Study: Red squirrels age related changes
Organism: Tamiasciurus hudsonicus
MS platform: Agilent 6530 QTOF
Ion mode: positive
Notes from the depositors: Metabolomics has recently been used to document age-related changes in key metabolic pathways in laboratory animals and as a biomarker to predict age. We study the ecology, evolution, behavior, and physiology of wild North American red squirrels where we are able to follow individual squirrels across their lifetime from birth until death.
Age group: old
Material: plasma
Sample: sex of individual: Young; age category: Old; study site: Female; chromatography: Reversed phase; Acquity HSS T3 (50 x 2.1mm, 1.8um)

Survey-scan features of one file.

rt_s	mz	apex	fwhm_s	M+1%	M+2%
1536	941.541	3.1e3	6	73	-
1536	337.168	2.8e3	6	-	-
1537	828.586	3.8e3	10	80	-
1537	520.376	3.6e3	7	39	-
1537	880.557	4.8e3	8	60	50
1537	833.589	3.4e3	12	-	-
1537	885.571	2.8e3	8	-	-
1537	890.574	2.7e3	5	-	-
1538	182.970	6.1e3	12	-	-
1538	862.623	4.0e3	10	62	-
1538	844.609	3.2e3	7	62	-
1538	902.557	3.2e3	6	61	-
1538	695.574	1.2e4	6	55	15
1538	671.573	9.6e3	7	46	16
1538	851.705	5.4e3	4	-	-
1538	669.557	4.7e3	6	59	-
1538	929.754	4.2e3	6	64	34
1539	853.720	5.3e3	6	53	26
1539	634.551	4.8e3	3	-	-
1539	879.739	4.1e3	7	81	45
1539	901.722	3.5e3	6	81	-
1539	892.552	3.4e3	26	68	-
1539	927.739	2.8e3	7	77	-
1539	886.566	3.0e3	9	63	-
1540	417.787	9.1e3	5	52	-
1540	605.315	7.2e3	15	38	16
1540	426.778	4.7e3	6	55	-
1540	826.601	3.1e3	4	-	-
1541	870.558	2.8e3	17	-	-
1542	787.623	7.3e3	3	-	-
1542	396.764	7.0e3	5	56	-
1542	812.082	4.0e3	4	-	-
1542	791.067	3.0e3	4	-	-
1542	890.544	2.9e3	14	-	-
1543	807.603	1.1e4	5	-	-
1544	506.360	1.3e4	8	31	7
1544	808.086	9.0e3	5	48	26
1544	816.578	4.2e3	7	82	-
1544	414.783	9.3e3	7	41	-
1544	799.594	7.4e3	5	86	-
1544	339.184	6.3e3	7	23	43
1544	802.600	5.0e3	8	88	-
1544	421.773	3.2e3	8	50	-
1544	801.086	2.6e3	6	-	-
1545	872.574	3.7e3	12	48	-
1545	435.283	3.6e3	7	69	-
1545	746.570	1.2e4	6	54	15
1545	405.787	1.2e4	7	57	-
1545	438.794	2.6e3	9	57	-
1546	768.552	5.8e3	7	53	-
1546	415.777	3.8e3	8	-	-
1546	779.066	4.0e3	5	32	-
1546	770.575	2.7e3	4	55	-
1546	393.752	2.5e3	5	-	-
1547	860.613	1.3e4	9	55	-
1547	384.765	9.8e3	6	53	-
1548	929.545	3.1e3	14	-	-
1549	878.579	2.8e3	12	58	-
1549	868.559	4.9e3	13	60	-
1549	930.545	2.6e3	16	-	-
1549	434.298	2.5e3	7	-	-
1550	425.312	7.1e3	6	20	-
1550	828.636	2.6e3	15	-	-
1550	910.540	2.5e3	12	54	-
1550	806.582	3.6e3	13	-	-
1550	811.088	3.5e3	2	-	-
1550	906.583	3.3e3	7	76	-
1551	786.606	1.1e4	39	-	-
1551	818.619	5.7e3	3	-	-
1551	844.618	4.5e3	7	57	-
1551	822.626	8.9e3	9	50	-
1551	832.589	3.7e3	11	-	-
1551	639.496	3.4e3	5	-	-
1552	776.604	5.5e3	5	53	-
1552	780.585	1.0e4	6	53	-
1552	798.615	5.8e3	6	56	-
1552	802.581	5.3e3	6	59	50
1552	884.612	3.0e3	5	-	-
1552	667.520	2.5e3	7	-	-
1553	820.620	1.2e4	7	54	-
1553	842.604	7.7e3	6	55	-
1554	782.591	4.3e3	9	-	-
1554	868.568	3.6e3	6	-	-
1554	863.633	3.2e3	5	-	-
1554	760.614	3.6e3	7	-	-
1554	690.609	3.2e3	7	52	26
1554	799.641	3.2e3	7	-	-
1555	854.727	8.4e3	39	-	-
1555	817.647	6.5e3	20	-	-
1555	798.624	5.3e3	5	-	-
1555	800.598	4.3e3	5	-	-
1555	846.754	2.5e3	15	-	-
1555	831.688	3.2e3	6	-	-
1555	904.744	2.8e3	11	-	-
1555	846.742	2.8e3	14	-	-
1555	823.613	2.7e3	7	-	-
1556	879.741	1.1e4	177	64	-
1556	778.573	7.9e3	6	52	-
1556	797.629	5.2e3	8	-	-
1556	795.627	1.2e4	7	-	-
1556	902.735	6.4e3	74	-	-
1556	850.630	3.7e3	11	-	-
1556	855.727	3.3e3	11	-	-
1556	406.301	3.2e3	6	-	-
1556	872.604	2.5e3	6	-	-
1556	144.973	2.5e3	11	-	-
1557	818.627	6.1e3	9	-	-
1557	850.637	4.2e3	5	-	-
1557	575.503	3.4e3	5	41	-
1557	610.540	3.6e3	5	49	-
1557	185.110	2.8e3	10	-	-
1559	848.620	9.1e3	15	61	-
1559	619.294	1.0e4	8	42	14
1559	826.629	9.6e3	16	54	-
1559	776.575	5.8e3	5	52	-
1559	955.552	2.6e3	7	-	-
1560	811.622	5.6e3	8	-	-
1560	139.981	2.7e3	17	-	-
1561	909.549	3.4e3	43	73	45
1561	918.561	2.9e3	6	66	60
1562	777.603	2.7e3	5	-	-
1562	438.792	3.6e3	7	56	-
1562	886.613	2.6e3	6	-	-
1563	855.710	2.6e3	8	-	-
1564	904.730	2.7e3	6	-	-
1565	821.638	7.3e3	12	-	-
1565	824.618	7.5e3	7	-	-
1565	147.953	3.1e3	73	-	-
1565	419.310	2.5e3	5	52	-
1566	802.630	8.9e3	6	52	-
1566	822.639	7.1e3	16	50	-
1566	904.594	3.8e3	14	63	-
1566	916.559	2.5e3	15	70	-
1566	894.573	8.6e3	13	58	56
1566	955.559	3.5e3	12	89	43
1566	990.544	2.8e3	13	64	-
1566	773.612	2.8e3	4	-	-
1567	647.327	1.0e4	8	45	15
1567	844.619	3.7e3	8	69	34
1567	534.393	3.3e3	8	31	-
1567	906.550	2.7e3	12	-	-
1568	806.632	4.7e3	6	63	-
1568	806.639	4.8e3	3	62	-
1568	894.718	3.4e3	18	-	-
1569	648.590	3.8e3	8	46	-
1569	900.701	2.5e3	8	-	-
1569	780.586	7.7e3	14	58	-
1569	185.107	2.6e3	30	-	-
1570	820.620	8.0e3	10	-	-
1570	846.752	2.7e3	4	-	-
1570	587.549	2.7e3	4	49	-
1570	921.738	2.7e3	19	-	-
1571	951.730	2.8e3	8	-	-
1571	798.638	1.5e4	8	-	-
1571	864.645	3.3e3	21	-	-
1572	576.573	1.0e4	6	44	11
1572	778.574	7.0e3	7	52	-
1572	619.533	3.7e3	6	40	-
1572	639.638	2.7e3	4	52	-
1572	329.243	3.3e3	6	-	-
1572	650.576	3.0e3	7	45	-
1572	397.774	2.7e3	7	54	-
1572	144.969	2.6e3	28	-	-
1573	601.520	1.0e4	6	39	-
1573	826.635	3.2e3	9	-	-
1573	811.621	2.8e3	15	-	-
1573	664.590	7.6e3	6	49	-
1573	603.530	3.1e3	19	-	-
1574	748.623	9.9e3	7	50	20
1574	770.606	4.1e3	6	53	-
1574	772.620	6.8e3	10	53	28
1575	821.649	4.5e3	6	-	-
1576	893.737	7.2e3	35	52	-
1576	701.553	9.9e3	19	52	-
1576	730.579	8.5e3	7	50	21
1576	752.562	3.5e3	7	53	-
1576	214.988	3.2e3	71	-	-
1577	802.632	1.1e4	9	52	22
1577	846.750	2.9e3	13	-	-
1577	862.627	2.8e3	15	-	-
1577	951.749	2.7e3	9	-	-
1577	901.726	1.1e4	78	-	-
1577	840.651	6.6e3	13	60	-
1577	825.633	3.1e3	9	-	-
1577	855.731	3.1e3	20	41	-
1578	925.791	2.6e3	16	-	-
1578	832.657	3.3e3	7	-	-
1578	874.783	2.9e3	16	-	-
1578	185.112	2.8e3	15	-	-
1579	921.761	4.1e3	57	-	-
1579	674.601	3.4e3	7	42	-
1580	922.782	4.2e3	52	72	-
1580	787.626	4.0e3	8	-	-
1580	907.749	2.8e3	30	-	-
1580	744.591	2.6e3	6	59	-
1581	133.930	4.9e3	206	-	-
1581	272.949	2.8e3	12	-	-
1581	691.606	2.5e3	9	-	-
1582	932.726	3.4e3	13	-	-
1582	892.742	9.5e3	42	-	-
1582	670.564	8.0e3	24	-	-
1582	370.356	6.0e3	47	-	-
1583	629.516	3.4e3	7	47	-
1583	924.797	3.6e3	34	-	-
1584	669.560	1.6e4	29	-	-
1584	182.970	7.0e3	77	-	-
1584	758.577	2.8e3	21	-	-
1584	690.611	4.3e3	26	-	-
1584	689.571	4.0e3	15	-	-
1585	874.782	2.5e3	33	-	-
1585	827.705	2.5e3	10	-	-
1586	905.749	2.5e3	21	-	-
1588	290.929	3.2e3	79	-	-
1589	605.315	3.5e3	6	54	-
1589	406.798	2.9e3	7	-	-
1589	796.622	1.6e4	6	51	-
1589	882.593	4.3e3	6	-	-
1589	605.320	3.2e3	7	59	-
1590	413.312	9.4e3	8	58	-
1590	824.652	4.2e3	9	71	-
1590	846.637	3.4e3	5	65	-
1590	385.774	3.1e3	7	54	-
1590	867.617	3.0e3	4	-	-
1590	754.574	7.9e3	6	50	-
1590	825.647	3.2e3	7	-	-
1591	591.499	8.6e3	7	39	-
1591	782.604	6.8e3	7	57	36
1591	909.568	3.0e3	6	67	41
1592	804.591	3.9e3	7	64	46
1592	900.719	6.3e3	64	-	-
1593	629.515	2.6e3	6	-	-
1594	667.532	9.4e3	17	48	-
1594	185.111	2.8e3	15	-	-
1594	642.566	5.4e3	3	-	-
1594	827.705	2.5e3	8	-	-
1595	641.513	7.6e3	6	-	-
1595	139.983	2.7e3	10	-	-
1595	832.651	2.5e3	6	-	-
1596	790.635	1.3e4	8	52	18
1596	862.631	4.6e3	12	60	-
1596	812.617	1.1e4	7	-	-
1597	185.107	2.6e3	8	-	-
1597	426.320	1.4e4	8	60	-
1598	909.598	4.6e3	7	51	31
1598	908.612	6.3e3	6	-	-
1599	618.580	2.7e3	6	53	-
1599	435.308	3.5e3	8	57	-
1600	721.576	2.9e3	13	55	-
1601	605.477	4.8e3	10	43	-
1601	158.999	3.6e3	56	-	-
1602	188.979	3.0e3	110	-	-
1602	147.954	2.9e3	37	-	-
1603	893.739	4.3e3	24	49	-
1604	668.585	6.7e3	5	-	-
1604	828.664	5.2e3	8	62	-
1604	144.972	2.6e3	14	-	-
1604	640.623	9.1e3	6	52	15
1605	820.659	2.5e3	9	-	-
1606	749.552	5.8e3	13	54	-
1606	924.798	3.3e3	85	-	-
1607	843.673	2.6e3	18	61	-
1607	800.661	2.5e3	5	-	-
1607	577.520	3.2e3	6	50	-
1607	185.110	2.8e3	17	-	-
1608	925.768	3.1e3	18	-	-
1609	840.651	6.2e3	8	52	-
1609	878.731	4.8e3	103	-	-
1609	970.785	2.8e3	14	63	34
1610	608.599	3.0e3	6	42	-
1610	630.581	1.0e4	7	44	14
1611	877.728	7.9e3	101	-	-
1612	816.651	9.9e3	14	-	-
1612	782.596	2.6e3	13	76	-
1613	838.636	3.6e3	14	-	-
1613	122.977	3.0e3	180	-	-
1614	817.653	5.9e3	14	-	-
1614	920.747	7.0e3	17	-	-
1614	272.949	3.0e3	49	-	-
1615	688.622	1.3e4	6	53	-
1615	666.623	6.7e3	21	51	-
1616	290.933	2.5e3	5	-	-
1616	930.762	1.4e4	150	-	-
1616	891.742	6.9e3	71	-	-
1617	919.737	9.7e3	60	-	-
1617	758.600	4.1e3	7	59	-
1618	800.655	4.2e3	16	-	-
1618	926.747	2.6e3	5	-	-
1620	850.681	2.5e3	12	-	-
1621	839.698	4.2e3	8	58	29
1621	684.580	2.5e3	25	-	-
1622	889.727	3.4e3	52	-	-
1622	656.595	2.5e3	8	46	-
1624	185.990	2.7e3	4	-	-
1625	758.222	3.4e3	7	72	64
1625	704.594	2.6e3	11	-	-
1626	703.569	3.8e3	21	-	-
1626	305.019	3.3e3	96	-	-
1626	763.180	2.9e3	7	-	-
1626	603.535	5.0e3	8	52	-
1626	638.574	4.5e3	8	-	-
1627	667.535	1.6e4	6	45	-
1627	185.110	2.8e3	27	-	-
1631	823.668	1.2e4	7	51	19
1631	420.319	7.0e3	9	51	-
1632	898.735	2.8e3	11	-	-
1632	925.750	4.2e3	72	-	-
1634	926.754	2.7e3	5	-	-
1636	182.971	7.0e3	37	-	-
1637	933.723	2.8e3	47	-	-
1638	656.597	3.3e3	8	-	-
1639	827.702	6.9e3	12	58	-
1640	711.569	3.9e3	48	-	-
1640	866.721	7.7e3	25	-	-
1641	707.576	2.7e3	62	-	-
1643	875.720	3.8e3	74	-	-
1643	115.958	2.8e3	182	-	-
1644	865.725	1.0e4	53	-	-
1644	453.335	2.6e3	102	-	-
1644	910.737	2.5e3	37	-	-
1646	909.734	3.7e3	34	-	-
1647	842.665	1.5e4	9	58	19
1647	864.649	4.4e3	9	-	-
1647	440.808	2.8e3	9	51	-
1648	687.562	3.8e3	22	-	-
1648	834.677	3.5e3	10	-	-
1648	676.622	1.3e4	7	52	17
1649	899.760	3.4e3	5	-	-
1649	654.640	4.9e3	8	51	24
1650	892.730	3.0e3	17	-	-
1651	185.114	2.8e3	5	-	-
1652	272.949	2.6e3	19	-	-
1652	670.561	5.4e3	30	-	-
1652	290.929	2.8e3	29	-	-
1652	147.954	2.7e3	33	-	-
1653	305.018	3.2e3	9	-	-
1655	182.972	6.4e3	69	-	-
1655	622.614	1.3e4	7	43	-
1655	604.604	8.1e3	8	43	14
1655	868.740	6.9e3	26	-	-
1658	869.723	3.6e3	12	-	-
1659	827.695	2.7e3	19	-	-
1660	867.740	1.1e4	79	68	-
1661	688.573	3.0e3	15	47	-
1662	185.113	2.9e3	11	-	-
1662	290.927	2.5e3	3	-	-
1664	915.712	6.3e3	40	68	-
1664	787.615	2.6e3	13	73	-
1664	954.767	5.7e3	72	-	-
1666	185.110	2.7e3	31	-	-
1668	648.630	8.9e3	7	-	-
1668	630.618	4.8e3	7	43	20
1669	684.580	4.3e3	82	-	-
1669	649.632	3.9e3	8	-	-
1670	975.744	2.9e3	56	-	-
1673	953.761	8.1e3	71	-	-
1673	167.068	3.4e3	165	-	-
1673	932.737	2.5e3	13	-	-
1673	931.751	6.2e3	171	-	-
1674	683.575	8.3e3	72	-	-
1674	932.735	2.6e3	12	-	-
1675	955.770	3.1e3	55	-	-
1675	128.983	2.5e3	3	-	-
1677	926.815	8.8e3	61	-	-
1677	290.927	2.7e3	76	-	-
1677	920.733	2.5e3	57	-	-
1678	837.683	9.5e3	8	53	22
1678	927.803	6.8e3	42	-	-
1679	427.327	6.1e3	9	51	-
1680	912.798	3.3e3	53	-	-
1681	913.791	2.8e3	39	-	-
1682	619.529	4.3e3	8	43	13
1689	915.740	2.5e3	4	-	-
1690	670.604	2.8e3	7	-	-
1691	305.013	2.8e3	5	-	-
1694	886.681	5.6e3	56	-	-
1694	899.789	1.1e4	67	-	-
1695	881.756	1.2e4	98	58	-
1695	687.567	5.7e3	18	56	-
1695	902.803	3.8e3	15	-	-
1696	885.679	8.2e3	56	-	-
1698	633.509	1.1e4	8	45	12
1699	856.686	6.9e3	9	-	-
1701	857.689	3.7e3	12	-	-
1701	690.637	7.6e3	8	46	17
1702	668.654	9.8e3	8	50	-
1702	933.718	5.1e3	18	67	-
1703	701.550	5.6e3	30	55	-
1704	935.738	3.4e3	66	61	-
1705	868.721	4.7e3	11	-	-
1706	932.728	2.5e3	11	-	-
1706	646.548	3.3e3	8	43	-
1707	185.110	2.7e3	21	-	-
1708	645.544	7.1e3	10	-	-
1708	733.553	3.0e3	29	59	-
1708	674.587	2.9e3	25	-	-
1709	167.065	2.6e3	8	-	-
1710	618.619	1.2e4	8	45	12
1714	927.750	4.7e3	6	-	-
1715	844.683	2.5e3	15	-	-
1717	182.974	5.7e3	65	-	-
